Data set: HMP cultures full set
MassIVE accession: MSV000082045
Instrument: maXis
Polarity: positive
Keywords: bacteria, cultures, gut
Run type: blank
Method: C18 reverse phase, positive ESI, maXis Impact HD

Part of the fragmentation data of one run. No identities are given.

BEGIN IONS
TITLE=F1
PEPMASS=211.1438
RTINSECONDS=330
211.1454 100
201.0201 10
193.1394 11
192.0032 5
169.1056 17
125.9840 8
116.1199 14
114.0936 13
99.0514 8
END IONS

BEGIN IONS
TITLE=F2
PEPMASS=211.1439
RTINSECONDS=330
211.1455 100
201.0010 4
198.1259 4
194.9942 4
186.9581 4
167.0891 4
154.0654 4
127.0264 6
86.0972 11
84.9625 5
80.9473 4
END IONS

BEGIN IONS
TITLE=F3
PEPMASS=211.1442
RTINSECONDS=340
211.1455 100
183.1421 6
168.1343 6
167.1502 13
154.0766 5
138.1244 5
125.0639 8
107.0578 7
89.9049 5
86.0970 30
84.9610 8
END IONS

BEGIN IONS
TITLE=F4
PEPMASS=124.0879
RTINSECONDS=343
124.0855 100
110.0403 8
106.0694 7
84.9603 10
END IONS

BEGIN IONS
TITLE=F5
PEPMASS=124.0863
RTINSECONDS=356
124.0882 100
115.9643 9
113.9609 10
102.9638 6
92.0042 13
84.9606 17
82.0679 5
81.0672 11
END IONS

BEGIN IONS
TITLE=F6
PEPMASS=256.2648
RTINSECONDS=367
256.2654 100
254.2381 5
249.9972 6
215.9240 5
158.1533 8
138.9039 8
130.1175 5
93.0703 6
END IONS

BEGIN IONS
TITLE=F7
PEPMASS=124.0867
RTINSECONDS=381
124.0857 100
84.0633 7
END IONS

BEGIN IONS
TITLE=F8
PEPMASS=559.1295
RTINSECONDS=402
559.1292 100
373.1011 10
372.0909 4
358.0649 3
357.0767 4
356.0718 5
301.0440 3
284.0525 4
283.0528 5
281.0463 4
265.0276 3
226.0416 8
225.0386 7
207.0323 4
END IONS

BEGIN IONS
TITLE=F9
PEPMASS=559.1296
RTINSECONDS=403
559.1358 100
526.3344 7
441.2134 7
431.0657 7
355.0509 9
299.0624 13
287.0069 7
281.0527 7
268.9878 14
236.9678 8
227.1054 8
225.0415 12
223.0667 18
207.0257 7
END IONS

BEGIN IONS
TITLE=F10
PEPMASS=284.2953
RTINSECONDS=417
284.2970 100
261.8979 11
260.8938 7
243.8931 9
233.8938 6
232.8818 6
231.8399 6
228.9008 7
224.1219 7
217.8835 7
205.1960 6
171.0950 6
135.1187 12
134.0947 7
END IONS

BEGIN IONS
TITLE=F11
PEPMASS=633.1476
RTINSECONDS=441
633.1532 100
631.3516 5
373.7396 2
373.1036 4
372.0912 3
359.6957 4
358.0729 4
357.0685 3
355.0785 5
349.0445 2
299.0635 3
285.0184 2
226.0454 3
167.0576 3
END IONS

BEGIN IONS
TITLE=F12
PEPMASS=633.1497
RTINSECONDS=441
633.1495 100
461.8940 2
373.1024 7
372.1194 2
357.0725 5
356.0699 2
299.0810 4
299.0566 5
297.0755 2
283.0427 2
228.0459 3
226.0429 6
225.0462 5
223.0674 10
END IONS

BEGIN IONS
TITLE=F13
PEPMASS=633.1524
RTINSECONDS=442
633.1506 100
524.9908 5
432.0962 5
431.0900 5
374.0998 5
373.1053 6
371.1028 8
357.0638 11
287.0294 5
226.0518 5
223.0666 8
209.0367 8
207.0343 6
151.0510 5
END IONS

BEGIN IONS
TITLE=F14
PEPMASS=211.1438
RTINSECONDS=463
211.1459 100
192.0528 8
183.1456 29
151.1030 9
125.0681 15
115.9704 10
86.0944 7
86.0745 14
85.1017 14
END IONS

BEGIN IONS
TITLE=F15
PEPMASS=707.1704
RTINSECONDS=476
707.1680 100
564.5085 4
563.5119 18
373.0954 10
371.0703 5
327.9546 5
324.9900 4
315.0926 4
300.0556 12
298.0821 7
285.0056 5
227.0355 5
206.1205 6
167.0606 5
END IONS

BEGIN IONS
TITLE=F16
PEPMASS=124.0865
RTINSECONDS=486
124.0849 100
107.0619 3
106.0630 5
83.0620 3
END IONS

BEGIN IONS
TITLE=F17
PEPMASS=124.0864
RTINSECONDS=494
124.0849 100
106.0646 3
95.0731 3
END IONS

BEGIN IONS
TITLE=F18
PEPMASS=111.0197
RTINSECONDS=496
101.0114 6
98.9844 8
98.0078 23
97.0078 76
89.0021 17
88.0031 100
84.9935 6
83.9965 33
79.9943 6
78.9997 29
END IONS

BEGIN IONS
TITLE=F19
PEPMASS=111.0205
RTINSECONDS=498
107.0125 9
106.0069 15
100.0113 10
97.0097 59
89.0005 32
88.0035 100
83.9978 14
79.9938 16
78.9976 44
END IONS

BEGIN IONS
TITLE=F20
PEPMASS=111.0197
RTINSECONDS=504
109.0179 19
106.0138 21
101.0064 4
98.9969 9
97.9995 26
97.0105 81
93.0026 6
88.0033 100
84.9964 16
83.9957 27
78.9981 50
END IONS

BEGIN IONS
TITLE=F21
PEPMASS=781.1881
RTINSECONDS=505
781.1927 100
779.5603 13
457.1877 13
445.1438 12
432.0968 19
371.0924 19
357.0664 12
356.0694 18
299.0658 21
283.0435 13
279.9500 12
225.0417 12
162.1288 11
111.0674 11
END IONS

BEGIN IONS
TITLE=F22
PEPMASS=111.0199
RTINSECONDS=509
101.1060 6
98.0082 10
97.0093 38
93.0028 8
91.0075 15
88.9991 7
88.0046 100
83.0610 5
END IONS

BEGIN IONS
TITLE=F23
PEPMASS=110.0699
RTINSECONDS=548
110.0708 100
97.0080 10
91.0105 10
89.0054 10
88.0030 29
84.0010 6
78.9979 14
END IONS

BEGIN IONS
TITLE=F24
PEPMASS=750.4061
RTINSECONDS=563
713.3741 4
712.3801 16
711.3840 40
710.3858 40
709.3792 100
695.3385 7
694.3686 4
693.3522 14
653.3165 4
471.1524 6
331.1407 5
299.0282 4
219.0935 7
175.1161 4
END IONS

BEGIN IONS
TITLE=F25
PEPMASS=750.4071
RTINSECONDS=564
750.4109 2
713.3917 3
712.3803 12
711.3802 44
710.3860 40
709.3812 100
695.3469 4
694.3514 3
693.3456 7
471.1496 5
331.1503 2
299.0287 4
219.0926 5
END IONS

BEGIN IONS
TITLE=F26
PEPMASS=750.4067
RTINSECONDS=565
712.3829 13
711.3824 40
710.3804 45
709.3819 100
696.3568 4
695.3661 4
694.3578 4
693.3470 21
471.1584 3
331.1487 6
299.0239 8
219.0953 10
204.0684 3
175.1137 4
END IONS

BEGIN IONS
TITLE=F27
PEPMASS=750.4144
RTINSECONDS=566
712.3907 21
711.3825 28
710.3979 35
709.9455 6
709.3890 100
693.3551 24
521.2341 7
487.1982 7
473.1642 6
447.1243 5
409.2357 8
387.2104 7
317.0459 9
301.0188 11
END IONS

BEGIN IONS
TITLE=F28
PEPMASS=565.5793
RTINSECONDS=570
565.5823 49
329.3513 3
328.3463 11
327.3472 25
311.3176 18
311.2736 4
310.3183 100
309.3288 15
300.3172 12
299.3125 24
283.2891 26
282.2855 96
281.3025 15
79.0601 3
END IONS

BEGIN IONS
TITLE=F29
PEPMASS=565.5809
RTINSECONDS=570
565.5794 71
379.2087 4
328.3464 11
327.3428 30
311.3226 24
310.3175 69
309.3331 21
300.3159 9
299.3133 38
284.2901 3
283.2906 29
282.2860 100
281.3014 30
81.0712 3
END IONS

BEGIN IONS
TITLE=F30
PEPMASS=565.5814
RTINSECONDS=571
565.5827 87
547.5611 4
328.3471 14
327.3453 47
311.3211 25
310.3180 100
309.3362 25
301.3215 3
300.3164 12
299.3120 58
284.2871 3
283.2866 21
282.2859 99
281.3031 32
END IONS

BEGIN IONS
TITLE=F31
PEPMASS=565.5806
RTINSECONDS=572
565.5816 87
547.5659 3
328.3489 8
327.3445 62
312.3314 2
311.3211 23
310.3177 97
309.3347 34
300.3172 9
299.3134 53
283.2894 22
282.2857 100
281.3024 25
END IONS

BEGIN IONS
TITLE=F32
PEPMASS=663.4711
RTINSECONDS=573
663.4724 72
608.4116 38
607.4041 100
552.3458 9
551.3442 31
496.2645 8
495.2801 63
440.2134 17
439.2139 41
384.1558 11
383.1490 46
327.0872 38
251.0542 12
147.1182 8
END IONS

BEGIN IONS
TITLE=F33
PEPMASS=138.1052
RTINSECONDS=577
138.1044 100
126.9710 11
110.0759 8
98.0647 11
79.0209 33
END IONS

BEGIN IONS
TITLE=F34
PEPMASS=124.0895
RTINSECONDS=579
124.0900 100
115.9807 1
107.0651 2
96.0431 1
84.0826 2
84.0418 1
83.0630 5
END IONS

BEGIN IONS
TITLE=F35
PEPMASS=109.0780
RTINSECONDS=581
109.0780 100
97.0110 17
88.0053 8
83.9963 7
78.9998 16
END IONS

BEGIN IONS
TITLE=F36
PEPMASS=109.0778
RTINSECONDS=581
109.0789 100
88.0059 26
78.9965 9
END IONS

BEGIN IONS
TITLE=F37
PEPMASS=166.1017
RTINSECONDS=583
166.1017 100
148.0875 12
126.0842 5
126.0647 6
125.0861 6
125.0738 5
124.0900 66
121.0839 9
120.0833 15
113.0550 10
83.0618 17
82.0685 8
END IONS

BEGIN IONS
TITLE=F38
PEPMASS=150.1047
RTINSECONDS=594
150.1081 100
135.1122 8
134.0802 9
132.0701 11
126.0568 6
121.0671 7
111.0902 7
110.0861 14
110.0718 6
109.0801 15
92.0520 8
83.0612 10
82.9484 8
80.9494 14
END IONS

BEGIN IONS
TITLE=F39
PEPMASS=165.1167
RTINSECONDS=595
165.1163 100
149.0890 13
148.0920 19
147.0768 7
126.0790 6
125.0848 38
124.0913 44
121.0826 7
111.0975 8
95.0829 8
93.0375 6
83.0614 16
82.0676 6
81.0344 7
END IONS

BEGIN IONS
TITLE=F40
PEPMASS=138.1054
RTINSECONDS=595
138.1055 100
123.0826 14
122.0575 4
99.0664 5
94.0669 5
81.0584 5
80.0512 8
END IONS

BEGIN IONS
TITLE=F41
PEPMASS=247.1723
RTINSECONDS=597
247.1758 12
219.0955 7
206.1410 4
188.1233 6
165.1073 7
148.0941 12
147.0827 8
125.0942 15
124.0903 100
107.0905 7
83.0507 9
END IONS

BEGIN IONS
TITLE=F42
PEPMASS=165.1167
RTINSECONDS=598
165.1153 100
156.0897 4
150.1252 6
150.0690 6
149.0877 11
148.1136 4
148.0926 9
138.1247 6
125.0841 27
124.0882 23
108.0486 5
84.0443 5
83.0614 34
79.0561 4
END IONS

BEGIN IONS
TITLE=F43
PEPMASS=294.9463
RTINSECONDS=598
293.2148 8
280.1836 8
256.9746 8
255.2939 16
254.2867 12
236.1473 8
235.2681 9
230.1487 9
226.9547 27
172.0919 8
158.9692 58
97.1026 9
90.9777 100
80.9502 8
END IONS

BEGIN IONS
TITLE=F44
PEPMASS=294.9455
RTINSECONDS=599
293.2316 4
276.1939 4
254.2944 20
240.2084 4
236.2541 5
234.8440 4
226.9609 12
221.0936 4
194.0679 5
160.9712 4
158.9671 37
111.1170 13
98.0721 6
90.9778 100
END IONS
